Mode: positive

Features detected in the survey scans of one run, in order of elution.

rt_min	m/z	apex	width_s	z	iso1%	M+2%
13.40	101.508	1.3e1	5	-	-	-
13.40	153.960	7.1e0	4	-	-	-
13.41	144.984	1.7e1	7	-	-	-
13.41	417.251	1.5e1	6	-	-	-
13.41	127.964	7.1e0	2	-	-	-
13.44	243.892	3.9e1	9	-	-	-
13.44	185.996	8.1e0	4	-	-	-
13.45	466.419	1.0e1	4	-	-	-
13.47	223.995	2.3e1	7	-	-	-
13.47	182.193	7.2e0	3	-	-	-
13.48	182.962	3.0e1	7	-	-	-
13.50	100.014	1.9e1	4	-	-	-
13.50	443.335	1.5e1	4	-	-	-
13.50	482.420	1.0e1	5	-	-	-
13.52	243.890	4.3e1	9	-	-	-
13.52	140.995	4.2e1	7	-	-	-
13.52	182.973	3.2e1	3	-	-	-
13.52	101.010	1.3e1	21	-	-	-
13.53	165.988	1.5e1	8	-	-	-
13.53	244.888	9.1e0	5	-	-	-
13.53	526.440	8.1e0	5	-	-	-
13.54	241.889	2.3e1	4	-	-	-
13.54	140.961	1.4e1	3	-	-	-
13.54	417.233	1.2e1	2	-	-	-
13.55	154.968	1.3e1	7	-	-	-
13.55	422.388	1.2e1	5	-	-	-
13.55	537.198	1.1e1	5	-	-	-
13.56	312.266	3.8e1	6	-	-	-
13.56	117.962	1.7e1	16	-	-	-
13.56	578.214	7.5e0	5	-	-	-
13.56	110.019	3.2e1	8	-	-	-
13.56	302.981	2.1e1	5	-	-	-
13.56	112.970	7.7e0	5	-	-	-
13.57	145.956	2.4e1	9	-	-	-
13.57	101.074	2.1e1	15	-	-	-
13.58	536.200	1.2e1	5	-	-	-
13.58	100.964	1.1e1	4	-	-	-
13.59	115.967	3.7e1	17	-	-	-
13.59	790.609	9.1e0	7	-	-	-
13.60	270.103	2.3e1	3	-	-	-
13.60	156.988	1.6e1	5	-	-	-
13.60	578.198	1.0e1	4	-	-	-
13.61	158.966	2.9e1	6	-	-	-
13.61	223.991	1.7e1	3	-	-	-
13.62	313.265	1.5e1	4	-	-	-
13.62	137.961	1.1e1	5	-	-	-
13.63	483.278	3.6e1	11	-	-	-
13.64	113.018	3.3e1	29	-	-	-
13.64	483.273	2.5e1	6	-	-	-
13.64	541.198	2.2e1	6	-	-	-
13.64	538.545	9.1e0	3	-	-	-
13.65	312.270	4.1e1	6	-	-	-
13.65	101.013	1.2e1	5	-	-	-
13.66	491.282	1.4e1	3	-	-	-
13.67	302.980	2.3e1	4	-	-	-
13.68	141.960	3.0e1	5	-	-	-
13.68	110.018	2.6e1	10	-	-	-
13.68	284.913	1.8e1	5	-	-	-
13.68	399.309	1.2e1	4	-	-	-
13.69	241.892	2.1e1	3	1	29	-
13.69	790.579	8.1e0	4	-	-	-
13.69	125.969	8.1e0	3	-	-	-
13.70	186.977	4.5e1	5	-	-	-
13.70	140.999	3.8e1	2	-	-	-
13.70	178.991	9.1e0	3	-	-	-
13.71	113.967	2.0e1	7	-	-	-
13.71	570.488	9.1e0	5	-	-	-
13.72	141.982	5.4e1	5	-	-	-
13.72	101.012	1.3e1	2	-	-	-
13.72	614.512	9.1e0	6	-	-	-
13.72	536.193	9.1e0	4	-	-	-
13.72	620.593	7.1e0	5	-	-	-
13.72	154.968	1.2e1	5	-	-	-
13.74	505.266	3.6e1	12	-	-	-
13.75	539.202	4.9e1	9	-	-	-
13.75	145.956	2.7e1	11	-	-	-
13.75	834.616	1.7e1	10	-	-	-
13.77	302.986	2.5e1	10	-	-	-
13.78	241.891	2.1e1	4	-	-	-
13.78	541.197	1.8e1	5	-	-	-
13.78	312.274	5.0e1	7	-	-	-
13.78	245.881	2.7e1	4	-	-	-
13.78	142.995	1.8e1	12	-	-	-
13.78	138.983	1.5e1	4	-	-	-
13.78	570.465	1.2e1	5	-	-	-
13.79	447.260	5.6e1	8	-	-	-
13.79	270.098	2.0e1	4	-	-	-
13.79	144.985	1.3e1	10	-	-	-
13.79	313.913	1.2e1	4	-	-	-
13.80	113.963	2.2e1	6	-	-	-
13.80	178.998	7.1e0	3	-	-	-
13.81	417.254	9.1e0	6	-	-	-
13.83	186.984	2.6e1	4	-	-	-
13.83	141.959	2.5e1	5	-	-	-
13.83	110.021	2.3e1	12	-	-	-
13.83	256.925	1.4e1	5	-	-	-
13.83	100.961	1.3e1	3	-	-	-
13.83	526.435	1.0e1	5	-	-	-
13.83	377.335	9.1e0	9	-	-	-
13.83	128.957	8.4e0	4	-	-	-
13.84	620.624	7.1e0	7	-	-	-
13.85	245.881	2.1e1	2	-	-	-
13.85	394.352	1.4e1	3	-	-	-
13.86	746.571	1.6e1	7	-	-	-
13.86	137.969	1.5e1	8	-	-	-
13.86	468.384	1.1e1	2	-	-	-
13.86	114.018	1.1e1	15	-	-	-
13.87	115.967	2.8e1	7	-	-	-
13.87	145.959	2.7e1	5	-	-	-
13.87	483.286	1.8e1	4	-	-	-
13.88	143.961	5.4e1	4	-	-	-
13.88	112.965	1.1e1	4	-	-	-
13.88	160.986	9.1e0	4	-	-	-
13.90	117.966	1.8e1	5	-	-	-
13.90	101.508	1.6e1	20	-	-	-
13.91	145.954	2.1e1	5	-	-	-
13.91	165.993	2.1e1	6	-	-	-
13.91	408.369	1.5e1	8	1	40	-
13.91	167.994	7.6e0	5	-	-	-
13.91	618.608	7.1e0	6	-	-	-
13.92	140.996	4.7e1	21	-	-	-
13.92	241.888	2.9e1	10	-	-	-
13.93	702.552	1.3e1	5	-	-	-
13.94	143.965	6.0e1	3	-	-	-
13.94	182.194	1.2e1	7	-	-	-
13.94	512.506	9.2e0	4	-	-	-
13.95	284.918	2.4e1	5	-	-	-
13.95	156.997	1.0e1	7	-	-	-
13.95	614.474	9.1e0	6	-	-	-
13.95	146.987	8.1e0	4	-	-	-
13.98	165.995	1.9e1	6	-	-	-
13.98	574.552	8.1e0	3	-	-	-
13.99	182.962	3.0e1	4	-	-	-
13.99	256.923	1.4e1	3	-	-	-
14.00	101.011	1.4e1	19	-	-	-
14.00	138.982	1.3e1	11	-	-	-
14.00	130.970	8.1e0	5	-	-	-
14.00	546.504	7.1e0	3	-	-	-
14.01	834.631	1.2e1	7	-	-	-
14.05	112.519	3.9e1	62	-	-	-
14.05	113.968	2.2e1	12	-	-	-
14.05	117.961	1.8e1	8	-	-	-
14.05	125.972	7.9e0	4	-	-	-
14.05	243.894	4.8e1	3	-	-	-
14.05	182.970	4.0e1	18	-	-	-
14.05	487.357	1.6e1	3	-	-	-
14.05	648.656	9.1e0	8	-	-	-
14.06	101.072	2.0e1	13	-	-	-
14.06	795.549	1.5e1	3	-	-	-
14.06	614.501	1.4e1	4	-	-	-
14.07	408.366	9.1e0	4	-	-	-
14.08	241.892	2.8e1	8	-	-	-
14.08	102.133	1.1e1	9	-	-	-
14.08	185.989	7.5e0	4	-	-	-
14.08	153.131	7.1e0	3	-	-	-
14.09	223.989	2.6e1	2	-	-	-
14.09	101.508	1.8e1	4	-	-	-
14.10	438.389	9.1e0	6	-	-	-
14.10	602.569	7.1e0	3	-	-	-
14.10	158.963	1.7e1	7	-	-	-
14.11	110.020	2.3e1	7	-	-	-
14.11	487.369	1.5e1	3	-	-	-
14.12	245.888	3.0e1	4	-	-	-
14.12	422.384	1.7e1	5	-	-	-
14.12	552.561	1.5e1	2	-	-	-
14.12	608.622	7.1e0	4	-	-	-
14.12	596.619	7.1e0	4	-	-	-
14.13	114.015	8.8e0	3	-	-	-
14.13	818.651	8.1e0	3	-	-	-
14.14	115.963	2.8e1	6	-	-	-
14.14	565.583	1.0e1	4	-	-	-
14.14	178.997	7.1e0	5	-	-	-
14.15	311.265	7.3e0	5	-	-	-
14.16	279.234	2.8e1	4	-	-	-
14.16	223.992	2.5e1	8	-	-	-
14.16	241.890	1.9e1	3	-	-	-
14.16	482.416	1.2e1	5	-	-	-
14.16	154.970	9.9e0	6	-	-	-
14.16	551.542	9.1e0	4	-	-	-
14.16	244.890	1.7e1	5	-	-	-
14.16	165.994	1.6e1	5	-	-	-
14.16	256.922	1.5e1	9	-	-	-
14.16	137.964	1.1e1	7	-	-	-
14.16	399.305	1.0e1	5	-	-	-
14.16	313.904	9.1e0	3	-	-	-
14.18	548.526	9.1e0	2	-	-	-
14.18	492.471	7.1e0	8	-	-	-
14.19	128.947	7.3e0	5	-	-	-
14.20	141.985	4.8e1	5	-	-	-
14.20	140.999	4.7e1	9	-	-	-
14.21	622.666	1.1e1	2	-	-	-
14.21	101.963	9.8e0	4	-	-	-
14.21	624.658	9.1e0	2	-	-	-
14.21	576.556	1.2e1	5	-	-	-
14.21	664.674	7.7e0	3	-	-	-
14.22	113.018	3.9e1	26	-	-	-
14.22	117.963	1.4e1	6	-	-	-
14.23	115.966	3.1e1	19	-	-	-
14.23	606.613	1.1e1	9	-	-	-
14.23	602.575	8.1e0	4	-	-	-
